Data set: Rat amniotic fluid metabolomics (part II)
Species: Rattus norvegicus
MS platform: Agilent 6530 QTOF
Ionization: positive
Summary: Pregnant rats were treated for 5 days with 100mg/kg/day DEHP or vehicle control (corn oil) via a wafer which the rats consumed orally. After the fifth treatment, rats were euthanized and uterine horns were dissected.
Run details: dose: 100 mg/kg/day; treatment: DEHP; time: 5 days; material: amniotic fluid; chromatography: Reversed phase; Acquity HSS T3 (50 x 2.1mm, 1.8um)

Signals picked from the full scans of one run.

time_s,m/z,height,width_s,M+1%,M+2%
1523,708.512,3.2e4,5,48,13
1523,736.544,1.9e4,5,54,17
1523,392.230,1.3e4,5,-,-
1526,537.395,2.0e4,5,37,14
1527,784.582,1.8e4,6,-,-
1527,762.601,1.6e4,7,49,14
1528,400.778,1.8e4,6,47,-
1528,589.480,1.6e4,5,38,10
1538,788.618,2.5e4,7,53,16
1538,413.786,2.5e4,7,50,-
1539,810.599,3.7e4,7,-,-
1540,639.496,6.4e4,6,41,11
1542,833.650,2.3e4,5,51,16
1542,425.311,2.6e4,7,54,-
1542,811.660,2.4e4,4,47,16
1546,689.513,1.8e4,6,52,14
1547,615.496,4.8e4,5,38,10
1555,665.511,4.0e4,6,48,12
1556,806.648,1.9e4,5,52,18
1561,641.512,4.1e4,6,47,12
1564,832.665,2.5e4,5,54,18
1569,903.740,1.1e4,75,68,-
1578,591.496,2.6e4,5,42,10
1582,787.670,1.4e4,7,52,15
1582,413.312,2.2e4,8,57,-
1589,426.319,3.7e4,9,55,-
1589,813.684,2.9e4,8,52,16
1589,835.667,5.7e4,5,55,15
1591,668.594,1.1e4,6,61,17
1594,617.513,6.9e4,6,40,10
1611,643.528,5.5e4,8,43,12
1614,667.528,3.9e4,7,48,-
1632,834.680,1.7e4,7,54,18
1640,121.051,4.4e4,3,7,-
1640,143.031,1.5e4,3,-,-
1641,644.595,1.1e4,7,48,15
1652,670.610,2.9e4,7,52,15
1666,619.528,1.2e4,7,48,11
1668,427.327,1.7e4,11,58,-
1668,815.700,1.1e4,12,53,-
1676,902.729,9.8e3,58,-,-
1678,901.725,1.5e4,58,-,-
1689,645.543,1.1e4,9,43,-
1718,719.574,4.0e4,78,-,-
1721,720.577,2.1e4,79,-,-
1755,672.626,2.8e4,9,51,13
